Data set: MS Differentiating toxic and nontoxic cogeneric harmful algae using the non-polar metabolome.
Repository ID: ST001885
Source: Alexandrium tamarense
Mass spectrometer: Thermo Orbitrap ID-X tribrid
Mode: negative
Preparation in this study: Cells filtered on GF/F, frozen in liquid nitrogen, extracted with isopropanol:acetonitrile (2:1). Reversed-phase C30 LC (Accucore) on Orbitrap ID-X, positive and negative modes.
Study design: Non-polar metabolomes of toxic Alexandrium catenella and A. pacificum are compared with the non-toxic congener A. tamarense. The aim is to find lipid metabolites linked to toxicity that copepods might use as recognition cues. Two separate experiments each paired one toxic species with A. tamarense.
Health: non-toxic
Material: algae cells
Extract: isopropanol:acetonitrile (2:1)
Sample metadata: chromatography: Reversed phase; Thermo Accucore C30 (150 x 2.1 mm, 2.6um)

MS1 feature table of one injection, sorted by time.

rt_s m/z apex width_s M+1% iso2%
342 985.474 1.2e5 3 50 -
343 515.472 5.4e5 4 40 33
343 639.477 3.3e5 4 43 -
343 807.578 2.8e5 4 47 -
343 1247.310 2.5e5 3 111 104
343 705.512 2.5e5 6 63 -
343 547.399 1.8e5 3 - -
343 542.492 1.5e5 3 - -
343 849.577 1.3e5 3 - -
343 943.737 1.1e5 4 - -
343 565.405 3.7e5 3 25 -
343 731.528 3.4e5 6 46 -
343 1490.059 2.4e5 2 86 41
343 591.404 2.3e5 4 37 -
343 781.543 1.9e5 5 48 -
343 158.978 1.9e5 2 - -
343 564.408 1.5e5 3 - -
343 590.408 1.5e5 3 - -
343 905.652 1.2e5 4 - -
344 767.571 4.4e5 3 50 28
344 723.484 1.8e5 6 46 -
344 355.019 1.8e5 19 - -
344 173.436 1.7e5 6 - -
344 440.998 1.2e5 7 - -
344 794.591 1.1e5 3 - -
344 633.619 7.7e5 8 - -
344 891.578 3.6e5 4 65 19
344 845.588 3.6e5 4 46 -
344 1626.063 2.5e5 3 66 61
344 1716.143 2.0e5 3 105 78
344 248.961 1.8e5 3 - -
345 1672.913 1.4e5 5 123 70
345 1832.051 2.6e5 4 169 -
345 1896.082 1.4e5 4 148 -
345 801.498 1.2e5 4 - -
346 973.512 6.7e5 5 71 40
346 848.348 6.0e5 4 31 -
346 634.622 2.7e5 11 - -
346 691.500 1.9e5 4 - -
346 1119.515 2.7e5 6 78 27
346 1000.529 2.5e5 5 81 -
346 1080.557 1.3e5 4 71 -
346 1213.764 1.3e5 6 69 -
346 1084.536 1.3e5 4 - -
346 628.552 1.1e5 7 52 -
347 1095.523 1.3e5 3 62 -
347 799.515 1.3e5 4 - -
347 1572.161 1.1e5 6 77 -
348 705.579 7.7e5 5 52 12
348 733.601 2.5e5 6 - -
348 778.561 1.3e5 6 49 -
348 350.988 1.2e5 17 - -
348 483.009 1.1e5 6 - -
349 1670.136 1.1e5 4 156 85
349 678.529 4.5e5 4 41 -
349 988.710 2.9e5 6 76 26
349 1549.084 2.0e5 4 126 81
349 799.582 1.7e5 5 - -
350 724.519 5.2e5 4 44 -
350 600.512 2.2e5 5 - -
350 601.516 1.4e5 3 - -
350 749.499 5.7e5 4 54 -
350 749.605 3.9e5 6 66 -
351 748.503 2.3e5 3 - -
351 796.540 1.2e5 3 57 -
351 715.532 1.2e5 4 47 -
351 789.565 4.6e5 6 43 -
351 750.550 1.6e5 5 61 -
351 691.661 1.3e5 8 - -
351 308.998 1.2e5 41 - -
351 1284.004 1.1e5 4 - -
352 1258.005 5.4e5 4 63 35
352 967.509 4.8e5 4 73 20
352 551.517 3.8e5 5 36 -
352 775.621 3.3e5 6 39 -
352 1577.050 2.6e5 4 73 35
352 921.503 2.5e5 5 72 -
352 857.651 1.7e5 4 47 -
352 1285.007 1.6e5 3 - -
352 1257.008 1.3e5 5 - -
352 825.604 1.3e5 11 79 -
352 608.526 1.3e5 4 - -
352 593.082 1.2e5 3 - -
352 1662.872 1.8e5 4 145 74
352 1576.048 1.6e5 5 - -
352 397.889 1.3e5 7 - -
353 637.505 3.2e5 4 65 -
353 673.537 1.4e5 4 - -
354 159.975 3.0e5 9 - -
354 672.534 1.8e5 4 - -
354 627.476 1.8e5 4 41 30
354 1123.710 5.9e5 4 74 34
354 777.600 4.2e5 5 61 14
354 1075.713 3.4e5 4 74 24
354 907.667 2.7e5 4 85 -
354 156.981 1.7e5 7 - -
354 897.662 1.4e5 6 57 -
354 170.833 1.2e5 14 - -
354 815.641 1.2e5 10 47 -
354 495.443 1.2e5 3 - -
355 767.571 1.4e5 4 60 -
355 204.989 1.3e5 21 - -
355 657.531 1.2e5 4 - -
355 241.011 1.2e5 29 - -
355 830.592 7.0e5 5 58 -
355 699.568 1.9e5 4 42 -
355 259.002 1.4e5 18 - -
355 323.013 1.4e5 29 - -
355 997.678 1.2e5 7 - -
356 707.527 4.5e5 5 53 19
356 708.578 1.7e5 5 49 -
356 706.531 1.4e5 4 - -
356 1033.666 3.9e5 4 72 31
356 1047.694 1.1e5 12 60 -
357 986.707 2.3e5 4 53 22
357 1346.750 1.3e5 5 90 -
357 1150.792 1.3e5 6 71 -
357 565.011 1.2e5 16 - -
357 709.562 1.9e5 6 56 -
357 1382.750 1.7e5 7 108 55
358 912.503 2.5e5 6 40 -
358 977.490 1.6e5 5 74 -
359 858.623 1.2e5 4 46 -
359 1255.702 4.9e5 6 92 -
359 627.346 1.4e5 6 74 -
360 817.657 4.4e5 7 58 17
360 677.645 2.1e5 6 42 -
360 1247.745 1.9e5 5 83 39
360 809.609 1.1e5 12 67 -
360 1073.698 5.2e5 5 67 -
360 679.552 1.4e5 5 54 -
360 676.552 1.4e5 4 - -
361 276.992 1.1e5 40 - -
361 647.634 3.4e5 5 48 -
361 667.515 2.7e5 5 41 -
361 731.527 1.8e5 5 54 -
361 373.010 1.8e5 23 - -
362 717.548 7.1e5 9 50 13
362 716.552 1.9e5 9 - -
362 843.672 1.5e5 4 57 -
362 761.703 1.5e5 12 - -
362 995.576 4.6e5 7 81 24
362 785.536 2.1e5 6 56 -
362 341.004 1.6e5 33 - -
362 291.008 1.5e5 38 - -
362 1441.896 1.5e5 5 89 -
364 358.994 1.2e5 22 - -
364 749.605 1.6e5 6 41 -
365 493.427 1.2e5 6 35 -
365 719.594 4.8e5 6 56 10
366 248.961 3.2e5 10 - -
366 905.593 1.8e5 4 47 -
366 791.616 6.5e5 4 46 17
366 749.499 2.2e5 10 - -
366 174.956 1.6e5 48 - -
367 762.548 1.2e5 4 50 -
367 655.496 7.0e5 6 41 9
367 629.547 5.7e5 5 37 -
367 693.531 4.3e5 6 45 15
367 1180.117 3.6e5 3 92 30
367 723.484 2.3e5 7 - -
367 654.500 2.1e5 6 - -
367 823.646 2.0e5 9 - -
367 819.672 1.5e5 10 73 -
367 847.631 1.4e5 7 69 -
367 727.588 1.3e5 4 - -
367 451.039 1.2e5 21 - -
368 566.551 3.0e5 4 47 -
368 638.553 3.0e5 4 44 79
368 670.563 1.9e5 4 - -
368 873.662 1.9e5 6 69 -
368 899.678 1.5e5 9 79 -
369 837.625 1.6e5 6 46 -
370 898.579 2.7e5 5 74 -
370 1576.131 4.9e5 4 101 64
370 724.538 3.6e5 6 24 -
371 1431.879 1.5e5 4 85 -
371 1150.728 1.4e5 5 55 -
371 750.503 1.2e5 8 - -
371 745.610 1.2e5 4 - -
371 764.566 5.6e5 5 - -
371 810.556 5.1e5 5 68 -
371 677.545 3.8e5 6 - -
371 599.528 2.3e5 6 29 34
371 1334.750 2.2e5 5 73 45
371 1396.765 2.1e5 4 83 45
371 1147.546 1.8e5 5 67 -
371 1663.153 1.5e5 4 121 77
371 686.549 1.4e5 5 46 -
372 723.535 5.2e5 6 - -
372 1125.549 4.5e5 4 113 38
372 1001.543 2.6e5 5 73 30
372 775.515 2.3e5 5 45 -
372 706.531 1.4e5 6 - -
373 707.527 4.0e5 6 50 -
373 765.569 2.5e5 5 - -
373 733.708 1.9e5 6 - -
374 927.550 3.0e5 5 73 -
374 1097.731 1.2e5 4 - -
375 881.508 5.1e5 6 62 22
